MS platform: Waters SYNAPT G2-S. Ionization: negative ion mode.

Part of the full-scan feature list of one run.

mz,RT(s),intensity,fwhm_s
428.038,183,3.6e2,11
933.149,184,1.8e3,4
881.214,184,1.4e3,4
258.135,184,1.3e3,6
545.064,184,1.2e3,4
397.149,184,1.1e3,5
294.097,184,1.0e3,4
103.003,184,8.5e2,5
137.023,184,6.8e2,4
130.997,184,5.3e2,10
461.108,184,3.9e2,11
301.084,184,3.6e2,13
701.133,184,3.2e2,4
157.014,184,2.4e2,7
199.097,185,2.9e3,4
433.113,185,2.7e3,9
308.077,185,2.6e3,5
503.081,185,1.7e3,4
475.087,185,1.6e3,5
253.034,185,1.2e3,8
365.182,185,1.1e3,10
359.134,185,1.0e3,6
524.217,185,4.0e2,7
362.162,185,3.3e2,6
705.199,185,2.3e2,10
306.137,185,2.2e2,8
240.123,186,2.0e3,6
405.117,186,2.0e3,5
375.129,186,1.5e3,5
289.165,186,1.5e3,9
407.088,186,1.3e3,3
373.149,186,7.2e2,6
191.019,186,6.6e2,25
302.054,186,5.8e2,8
240.084,186,5.7e2,5
231.086,186,5.5e2,7
167.036,186,5.4e2,22
313.165,186,4.1e2,12
637.102,186,3.1e2,24
333.119,186,2.2e2,8
283.154,187,2.0e3,8
399.165,187,1.7e3,9
211.060,187,1.2e3,5
243.143,187,1.2e3,4
223.061,187,8.2e2,5
397.111,187,2.8e2,9
183.102,189,3.5e3,4
262.111,189,1.5e3,4
307.138,189,1.1e3,6
375.109,189,1.0e3,5
287.148,189,7.4e2,12
315.180,189,5.4e2,6
411.129,189,3.2e2,8
431.191,190,3.0e3,6
123.044,190,2.2e3,33
429.175,190,1.1e3,5
124.007,190,3.3e2,10
391.196,190,2.9e2,9
301.037,190,2.5e2,12
319.212,190,2.4e2,11
248.092,191,3.3e3,4
358.150,191,2.0e3,4
276.090,191,1.9e3,4
403.196,191,1.9e3,5
273.170,191,1.8e3,5
171.102,191,1.7e3,4
439.161,191,1.4e3,3
415.121,191,9.3e2,3
162.023,191,9.2e2,4
243.123,191,9.1e2,10
236.093,191,8.9e2,5
266.139,191,8.5e2,4
445.170,191,4.4e2,4
321.118,191,4.2e2,12
215.128,191,4.1e2,7
238.109,191,3.2e2,4
380.178,191,2.5e2,16
158.060,192,2.9e3,3
320.117,192,1.8e3,11
417.213,192,8.3e2,9
256.118,192,7.6e2,4
389.145,192,6.5e2,4
399.039,192,5.5e2,7
405.211,192,5.1e2,4
547.140,192,3.4e2,6
269.103,192,3.2e2,7
405.176,192,3.0e2,15
425.143,192,2.6e2,7
241.109,192,2.5e2,5
343.140,192,2.4e2,16
316.121,192,2.3e2,7
303.095,193,3.7e3,6
217.144,193,3.0e3,4
403.160,193,2.4e3,4
195.113,193,2.1e3,4
222.076,193,2.1e3,25
595.129,193,5.2e2,22
361.222,193,4.1e2,4
489.188,193,3.9e2,4
311.150,193,3.6e2,8
539.121,193,3.6e2,10
260.150,193,2.3e2,9
295.156,193,2.2e2,10
359.171,194,3.6e3,4
240.124,194,3.0e3,5
271.154,194,2.0e3,4
385.150,194,1.4e3,4
320.080,194,7.2e2,7
285.040,194,7.1e2,4
310.127,194,4.9e2,8
229.108,194,4.9e2,11
375.166,194,4.3e2,6
185.118,194,3.9e2,15
454.178,194,3.5e2,5
427.159,194,2.9e2,14
301.056,194,2.7e2,32
225.113,194,2.7e2,14
435.223,195,1.6e3,4
409.223,195,1.4e3,4
463.088,195,1.2e3,6
213.076,195,1.2e3,4
193.035,195,8.9e2,8
333.154,195,6.9e2,5
301.165,195,6.7e2,4
284.150,195,6.2e2,4
287.186,195,4.3e2,18
511.053,195,3.7e2,15
443.190,195,3.7e2,25
427.200,195,3.7e2,10
463.076,195,3.4e2,9
295.130,195,2.9e2,19
305.114,195,2.7e2,9
523.147,195,2.5e2,7
113.024,196,3.2e3,5
127.076,196,1.0e3,4
501.198,196,9.0e2,3
389.181,196,7.5e2,7
508.222,196,6.1e2,7
255.123,196,5.2e2,11
174.956,196,4.8e2,14
130.965,196,2.5e2,10
457.170,196,2.4e2,18
372.149,196,2.3e2,9
415.199,196,2.2e2,10
443.061,197,3.2e3,6
258.134,197,2.1e3,5
267.029,197,1.6e3,6
418.207,197,1.5e3,6
346.132,197,8.5e2,7
399.129,197,6.3e2,9
413.183,197,3.9e2,13
280.117,197,2.7e2,6
359.134,198,3.8e3,5
269.045,198,3.5e3,7
467.059,198,2.4e3,7
407.192,198,7.3e2,7
308.152,198,4.7e2,20
483.032,198,4.6e2,8
543.047,198,3.7e2,10
430.208,198,3.2e2,16
128.035,198,3.1e2,10
204.030,198,2.4e2,11
272.995,198,2.2e2,9
419.098,200,2.2e3,5
273.170,200,8.8e2,6
425.181,200,8.2e2,7
499.159,200,6.9e2,9
190.018,200,6.1e2,10
419.226,200,6.1e2,7
463.161,200,4.2e2,4
447.221,200,3.4e2,7
891.164,200,3.2e2,5
277.129,201,3.5e3,9
461.109,201,2.4e3,6
248.092,201,2.0e3,5
201.113,201,1.4e3,6
383.131,201,1.2e3,7
706.248,201,8.2e2,4
429.210,201,6.8e2,12
299.148,201,3.3e2,8
466.111,202,4.2e3,4
497.069,202,2.5e3,4
261.007,202,2.4e3,30
278.105,202,8.6e2,12
345.154,202,8.4e2,4
115.003,202,8.2e2,4
131.050,202,8.2e2,4
336.040,202,6.7e2,6
231.123,202,4.7e2,4
652.166,202,3.9e2,6
259.994,202,3.5e2,25
177.055,202,2.7e2,15
113.024,203,4.2e3,5
197.081,203,2.9e3,4
274.069,203,1.5e3,6
331.139,203,1.2e3,4
373.149,203,1.2e3,4
271.154,203,1.1e3,6
153.091,203,1.0e3,4
614.258,203,9.2e2,4
119.050,203,5.9e2,4
452.132,203,2.2e2,7
349.201,204,2.2e3,4
237.113,204,1.6e3,4
435.222,204,1.4e3,5
459.093,204,1.4e3,4
137.097,204,1.2e3,3
381.013,204,1.2e3,31
321.155,204,1.2e3,5
301.165,204,6.5e2,8
388.179,204,6.5e2,5
137.060,204,4.0e2,6
383.137,204,3.9e2,5
449.201,204,3.8e2,6
461.072,205,4.1e3,6
347.170,205,3.9e3,6
405.212,205,3.1e3,6
185.082,205,1.4e3,5
637.140,205,1.1e3,16
348.173,205,7.5e2,5
517.158,205,7.4e2,7
483.054,205,7.0e2,9
269.138,205,6.8e2,6
306.995,205,6.2e2,15
247.154,206,3.2e3,4
186.113,206,1.2e3,4
264.124,206,9.7e2,4
282.134,206,9.4e2,5
471.162,206,5.3e2,6
285.133,206,5.1e2,12
371.098,206,4.4e2,4
241.143,206,4.0e2,12
463.124,206,3.3e2,15
402.993,206,3.2e2,24
377.144,207,2.9e3,4
533.166,207,2.5e3,4
265.143,207,2.3e3,4
407.098,207,1.5e3,4
319.139,207,1.1e3,6
244.082,207,9.7e2,4
283.155,207,8.4e2,8
327.146,207,6.6e2,5
507.153,207,4.6e2,8
200.092,207,4.2e2,4
227.037,207,4.0e2,16
215.128,207,3.3e2,4
445.207,207,3.1e2,16
471.090,208,2.2e3,4
273.007,208,1.3e3,33
297.171,208,5.1e2,7
505.171,208,4.5e2,6
432.192,208,3.9e2,7
523.180,208,3.1e2,6
280.974,208,2.5e2,21
242.996,209,3.7e3,20
141.091,209,3.0e3,5
751.375,209,2.9e3,5
647.234,209,1.5e3,4
237.040,209,1.4e3,6
207.063,209,8.8e2,5
505.136,209,7.1e2,5
487.127,209,6.3e2,8
315.086,209,5.9e2,5
256.155,209,5.9e2,6
606.261,209,5.1e2,5
565.121,209,4.8e2,15
365.087,209,4.6e2,7
773.358,209,4.4e2,5
333.192,209,4.3e2,13
369.192,209,3.4e2,7
638.148,209,3.3e2,28
318.138,209,3.0e2,9
835.300,211,1.4e3,5
491.119,211,1.0e3,5
833.287,211,9.9e2,6
163.039,211,9.1e2,17
142.087,211,6.6e2,6
389.146,211,4.0e2,10
261.133,211,3.2e2,7
430.210,211,3.1e2,18
447.186,211,2.5e2,19
187.097,211,2.5e2,13
139.113,211,2.4e2,9
371.080,212,2.3e3,4
377.196,212,1.5e3,19
269.045,212,1.5e3,6
240.124,212,1.3e3,6
450.102,212,1.1e3,4
467.058,212,1.1e3,6
380.172,212,1.0e3,4
332.116,212,5.1e2,6
174.955,212,4.9e2,18
228.124,212,3.9e2,6
214.108,212,3.0e2,11
379.175,212,2.9e2,30
638.141,212,2.8e2,25
167.035,212,2.7e2,16
274.010,212,2.7e2,19
429.082,212,2.3e2,9
271.061,213,3.4e3,5
321.154,213,1.8e3,7
917.173,213,1.6e3,4
651.156,213,1.2e3,4
485.049,213,1.1e3,5
258.134,213,9.4e2,4
231.124,213,8.7e2,5
531.045,213,7.8e2,4
893.176,213,7.1e2,4
385.094,213,6.4e2,5
433.207,213,5.6e2,5
407.207,213,5.2e2,6
269.175,213,5.1e2,7
193.050,213,4.8e2,27
381.155,213,4.3e2,7
537.063,213,3.7e2,4
171.102,213,3.4e2,19
374.172,213,3.4e2,8
371.133,213,3.0e2,10
242.139,214,3.6e3,5
477.234,214,1.1e3,4
380.177,214,9.3e2,7
417.212,214,8.2e2,5
508.220,214,5.7e2,9
392.182,214,5.3e2,9
269.139,214,4.5e2,6
427.196,214,4.2e2,16
227.128,214,2.7e2,27
130.965,214,2.5e2,18
385.186,215,4.2e3,4
413.145,215,1.9e3,5
273.170,215,9.7e2,7
461.107,215,6.1e2,5
266.140,215,3.0e2,14
360.145,215,2.9e2,13
275.023,215,2.4e2,25
489.067,216,1.9e3,4
359.134,216,1.5e3,4
371.170,216,1.4e3,5
399.125,216,1.1e3,7
648.231,216,4.0e2,4
275.021,216,3.7e2,25
319.212,216,2.9e2,10
431.102,216,2.4e2,4
324.156,217,4.1e3,4
193.034,217,2.1e3,5
271.154,217,1.2e3,6
218.085,217,1.1e3,4
177.095,217,1.1e3,4
637.141,217,7.9e2,14
431.191,217,7.2e2,21
415.196,217,6.6e2,8
197.081,217,4.0e2,10
361.150,218,1.2e3,4
252.085,218,8.0e2,8
349.201,218,6.1e2,5
389.209,218,4.6e2,8
251.128,218,2.9e2,6
240.123,219,1.8e3,5
345.155,219,1.5e3,8
198.113,219,9.2e2,5
171.139,219,5.7e2,5
199.096,219,4.4e2,10
461.199,219,3.9e2,6
211.061,219,3.2e2,20
330.101,219,2.5e2,9
270.134,219,2.3e2,8
273.039,220,2.5e3,5
273.076,220,1.5e3,6
218.049,220,1.5e3,8
624.203,220,8.9e2,5
805.325,220,7.5e2,5
227.164,220,6.9e2,6
455.073,220,6.9e2,5
471.089,220,5.1e2,7
137.023,220,4.8e2,9
280.973,220,2.7e2,15
269.045,222,3.5e3,6
175.097,222,1.9e3,5
485.105,222,1.7e3,4
435.223,222,1.3e3,7
637.179,222,1.0e3,5
297.170,222,6.4e2,5
421.160,222,4.2e2,25
139.040,222,2.4e2,11
194.082,222,2.2e2,14
445.077,223,3.5e3,6
272.054,223,1.8e3,4
622.194,223,1.5e3,3
399.165,223,1.4e3,6
267.124,223,1.2e3,5
334.024,223,9.4e2,9
459.059,223,3.6e2,6
799.136,223,3.6e2,17
595.127,223,2.9e2,12
248.005,224,1.2e3,20
165.056,224,1.0e3,16
443.191,224,8.6e2,8
311.149,224,6.4e2,6
477.105,224,5.4e2,8
259.994,224,4.7e2,16
